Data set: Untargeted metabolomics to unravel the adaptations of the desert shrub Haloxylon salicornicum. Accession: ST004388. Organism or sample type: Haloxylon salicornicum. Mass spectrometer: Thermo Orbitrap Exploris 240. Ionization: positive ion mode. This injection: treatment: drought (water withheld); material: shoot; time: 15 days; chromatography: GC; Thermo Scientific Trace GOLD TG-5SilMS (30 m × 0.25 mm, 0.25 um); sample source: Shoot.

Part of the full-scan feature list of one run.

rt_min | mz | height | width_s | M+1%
12.82 | 77.005 | 1.3e7 | 1 | -
12.82 | 150.045 | 7.3e7 | 2 | -
12.82 | 219.087 | 7.0e7 | 2 | -
12.82 | 221.084 | 7.0e7 | 2 | 18
12.82 | 75.026 | 6.4e7 | 0 | 2
12.82 | 143.052 | 6.4e7 | 2 | -
12.82 | 171.011 | 4.6e7 | 2 | -
12.82 | 61.011 | 4.5e7 | 1 | -
12.82 | 191.092 | 4.0e7 | 2 | -
12.82 | 193.035 | 3.5e7 | 2 | -
12.82 | 133.014 | 3.1e7 | 2 | -
12.82 | 277.147 | 2.8e7 | 2 | -
12.82 | 131.034 | 2.6e7 | 2 | -
12.82 | 43.000 | 2.3e7 | 2 | -
12.82 | 217.071 | 2.2e7 | 2 | 15
12.82 | 148.065 | 1.9e7 | 2 | 13
12.82 | 305.140 | 1.7e7 | 2 | -
12.82 | 367.161 | 1.7e7 | 2 | -
12.82 | 133.050 | 1.4e7 | 2 | -
12.82 | 103.057 | 1.0e7 | 2 | -
12.82 | 167.056 | 7.3e7 | 2 | -
12.82 | 239.095 | 3.0e7 | 2 | -
12.82 | 59.031 | 2.6e7 | 0 | -
12.82 | 423.151 | 2.1e7 | 2 | -
12.86 | 217.108 | 3.5e7 | 1 | 14
12.91 | 59.031 | 9.8e6 | 1 | 3
12.91 | 217.108 | 4.6e7 | 2 | 16
12.91 | 103.057 | 1.6e7 | 1 | -
12.91 | 129.037 | 1.5e7 | 2 | 4
12.91 | 89.042 | 9.9e6 | 0 | 4
12.92 | 59.031 | 9.6e6 | 1 | -
12.93 | 69.034 | 1.0e7 | 1 | 5
12.93 | 245.103 | 1.7e7 | 1 | 17
12.95 | 521.128 | 2.4e7 | 2 | 46
12.96 | 61.011 | 9.6e6 | 1 | -
12.96 | 45.016 | 3.1e7 | 0 | -
12.97 | 61.011 | 2.5e7 | 1 | -
12.98 | 77.005 | 1.6e7 | 1 | -
12.98 | 43.000 | 1.7e7 | 2 | -
12.98 | 74.050 | 3.7e7 | 3 | -
12.98 | 292.134 | 1.7e7 | 2 | -
12.98 | 163.097 | 1.4e7 | 2 | -
12.98 | 46.995 | 2.6e7 | 2 | -
12.98 | 101.042 | 1.5e7 | 2 | -
12.98 | 91.057 | 6.0e7 | 3 | -
12.98 | 151.042 | 5.1e7 | 2 | -
12.98 | 422.167 | 4.1e7 | 2 | -
12.98 | 231.087 | 2.2e7 | 2 | -
12.98 | 59.031 | 2.1e7 | 2 | -
12.98 | 77.005 | 2.0e7 | 0 | -
12.98 | 200.056 | 1.4e7 | 2 | 13
12.98 | 221.085 | 1.3e7 | 2 | 21
12.98 | 72.039 | 1.0e7 | 2 | -
12.99 | 142.045 | 5.8e7 | 2 | 4
12.99 | 190.108 | 2.3e7 | 2 | 11
12.99 | 131.034 | 1.9e7 | 2 | -
12.99 | 68.026 | 1.3e7 | 2 | -
12.99 | 150.045 | 6.7e7 | 2 | 8
12.99 | 218.103 | 4.8e7 | 2 | -
12.99 | 230.103 | 3.7e7 | 2 | 15
12.99 | 143.053 | 3.5e7 | 2 | 7
12.99 | 214.072 | 2.7e7 | 2 | -
12.99 | 133.050 | 1.3e7 | 2 | -
12.99 | 167.056 | 7.3e7 | 2 | -
12.99 | 74.046 | 5.5e7 | 3 | 5
12.99 | 61.011 | 4.0e7 | 1 | -
12.99 | 75.044 | 3.8e7 | 3 | 5
12.99 | 133.014 | 3.3e7 | 2 | -
12.99 | 242.067 | 2.8e7 | 1 | 19
12.99 | 170.027 | 2.0e7 | 2 | -
12.99 | 423.168 | 1.4e7 | 2 | -
12.99 | 148.065 | 1.4e7 | 2 | 15
12.99 | 98.055 | 1.0e7 | 2 | -
12.99 | 304.122 | 1.6e7 | 1 | -
12.99 | 169.035 | 1.1e7 | 2 | -
12.99 | 304.157 | 1.0e7 | 1 | -
13.00 | 89.042 | 1.4e7 | 1 | -
13.00 | 59.031 | 2.0e7 | 0 | -
13.01 | 59.031 | 2.8e7 | 0 | 3
13.01 | 45.016 | 4.2e7 | 1 | -
13.01 | 89.042 | 2.8e7 | 1 | 4
13.01 | 59.031 | 3.0e7 | 1 | -
13.01 | 129.037 | 6.6e7 | 1 | 4
13.01 | 103.057 | 6.2e7 | 1 | 4
13.01 | 307.158 | 1.9e7 | 2 | 24
13.01 | 277.147 | 1.9e7 | 2 | -
13.01 | 105.073 | 1.3e7 | 1 | -
13.02 | 117.037 | 2.4e7 | 2 | 5
13.02 | 160.079 | 2.2e7 | 2 | -
13.02 | 245.090 | 1.1e7 | 1 | 17
13.04 | 451.078 | 2.6e7 | 1 | 33
13.05 | 292.134 | 1.9e7 | 1 | 26
13.05 | 100.058 | 1.5e7 | 3 | 5
13.05 | 218.103 | 6.4e7 | 1 | -
13.05 | 320.153 | 1.4e7 | 1 | 27
13.05 | 91.057 | 1.3e7 | 0 | -
13.08 | 59.031 | 3.0e7 | 1 | -
13.09 | 59.031 | 4.4e7 | 0 | -
13.09 | 61.011 | 2.3e7 | 1 | -
13.09 | 100.058 | 1.7e7 | 2 | 5
13.09 | 43.000 | 9.4e6 | 2 | -
13.09 | 189.076 | 6.8e7 | 2 | 12
13.09 | 59.031 | 5.0e7 | 1 | 2
13.09 | 89.042 | 4.8e7 | 2 | 4
13.09 | 150.045 | 2.8e7 | 2 | -
13.09 | 61.011 | 2.5e7 | 0 | -
13.09 | 131.034 | 1.6e7 | 2 | -
13.09 | 133.050 | 1.1e7 | 2 | -
13.09 | 74.046 | 6.7e7 | 2 | -
13.09 | 45.016 | 6.3e7 | 2 | -
13.09 | 191.092 | 1.3e7 | 2 | -
13.09 | 107.052 | 1.0e7 | 2 | -
13.10 | 117.037 | 3.8e7 | 2 | 4
13.10 | 151.024 | 3.7e7 | 2 | -
13.10 | 277.147 | 3.3e7 | 2 | 25
13.10 | 160.079 | 2.5e7 | 2 | 5
13.10 | 151.042 | 2.3e7 | 2 | -
13.10 | 167.056 | 2.6e7 | 2 | -
13.10 | 105.073 | 1.8e7 | 2 | -
13.10 | 204.100 | 1.5e7 | 2 | -
13.10 | 163.061 | 1.0e7 | 2 | -
13.10 | 307.158 | 3.1e7 | 2 | -
13.10 | 219.103 | 2.1e7 | 2 | 12
13.10 | 133.014 | 1.4e7 | 2 | -
13.10 | 46.995 | 1.2e7 | 2 | -
13.11 | 59.031 | 3.6e7 | 1 | -
13.16 | 61.011 | 9.4e6 | 1 | -
13.17 | 217.108 | 3.7e7 | 1 | -
13.17 | 59.031 | 1.6e7 | 1 | -
13.17 | 141.084 | 2.4e7 | 1 | 5
13.18 | 116.089 | 3.9e7 | 1 | 4
13.18 | 74.050 | 1.6e7 | 2 | -
13.18 | 171.084 | 4.9e7 | 1 | 8
13.18 | 45.016 | 3.8e7 | 2 | 2
13.18 | 74.046 | 2.5e7 | 2 | 4
13.18 | 231.135 | 1.5e7 | 1 | 19
13.18 | 132.084 | 3.8e7 | 2 | -
13.18 | 188.092 | 2.6e7 | 1 | 11
13.18 | 100.058 | 2.2e7 | 2 | 5
13.18 | 150.045 | 1.5e7 | 2 | -
13.18 | 46.995 | 1.5e7 | 2 | -
13.18 | 203.092 | 1.5e7 | 1 | -
13.18 | 151.024 | 3.1e7 | 2 | -
13.18 | 91.057 | 2.5e7 | 2 | 4
13.18 | 261.134 | 2.5e7 | 1 | 20
13.18 | 151.042 | 1.3e7 | 2 | -
13.18 | 363.148 | 1.1e7 | 1 | 34
13.18 | 245.103 | 1.0e7 | 2 | 16
13.18 | 147.066 | 4.3e7 | 2 | -
13.18 | 59.031 | 1.9e7 | 2 | 3
13.18 | 61.011 | 1.8e7 | 1 | -
13.18 | 167.056 | 1.6e7 | 2 | -
13.18 | 133.014 | 1.1e7 | 2 | -
13.18 | 218.102 | 1.0e7 | 2 | -
13.18 | 116.053 | 5.0e7 | 2 | 4
13.19 | 217.071 | 1.5e7 | 2 | -
13.19 | 259.093 | 9.4e6 | 2 | -
13.19 | 129.061 | 1.6e7 | 2 | -
13.19 | 203.080 | 2.6e7 | 2 | -
13.19 | 219.111 | 4.8e7 | 2 | 15
13.21 | 328.122 | 1.0e7 | 1 | 28
13.22 | 131.089 | 1.1e7 | 1 | -
13.22 | 190.084 | 1.1e7 | 2 | -
13.22 | 360.148 | 1.3e7 | 1 | 30
13.22 | 245.090 | 2.2e7 | 2 | 16
13.24 | 142.068 | 1.9e7 | 2 | -
13.24 | 75.044 | 1.5e7 | 1 | -
13.25 | 173.087 | 1.8e7 | 2 | 5
13.25 | 205.108 | 9.4e6 | 3 | -
13.25 | 59.031 | 2.1e7 | 1 | -
13.26 | 59.031 | 3.3e7 | 0 | -
13.26 | 59.031 | 4.3e7 | 0 | -
13.26 | 117.037 | 4.1e7 | 3 | -
13.26 | 150.045 | 2.4e7 | 2 | -
13.26 | 61.011 | 2.2e7 | 2 | -
13.26 | 151.042 | 1.8e7 | 2 | -
13.26 | 45.016 | 5.3e7 | 2 | -
13.26 | 219.103 | 1.7e7 | 2 | 15
13.26 | 191.092 | 1.2e7 | 2 | 14
13.26 | 147.066 | 7.3e7 | 2 | -
13.26 | 74.046 | 6.0e7 | 2 | -
13.26 | 167.056 | 2.3e7 | 2 | -
13.26 | 46.995 | 1.1e7 | 2 | -
13.26 | 133.050 | 9.4e6 | 2 | -
13.27 | 89.042 | 4.5e7 | 2 | 4
13.27 | 59.031 | 4.4e7 | 1 | -
13.27 | 277.147 | 2.6e7 | 2 | 25
13.27 | 105.073 | 1.4e7 | 2 | -
13.27 | 91.057 | 6.9e7 | 2 | 4
13.27 | 151.024 | 3.2e7 | 2 | -
13.27 | 133.014 | 1.3e7 | 2 | -
13.27 | 107.052 | 9.9e6 | 2 | -
13.27 | 307.158 | 2.8e7 | 1 | 25
13.27 | 160.079 | 2.1e7 | 2 | 6
13.27 | 100.058 | 1.6e7 | 2 | 5
13.27 | 204.100 | 1.1e7 | 2 | -
13.27 | 189.076 | 7.2e7 | 2 | 12
13.28 | 59.031 | 2.4e7 | 1 | -
13.35 | 45.016 | 1.0e7 | 1 | -
13.36 | 59.031 | 1.1e7 | 0 | -
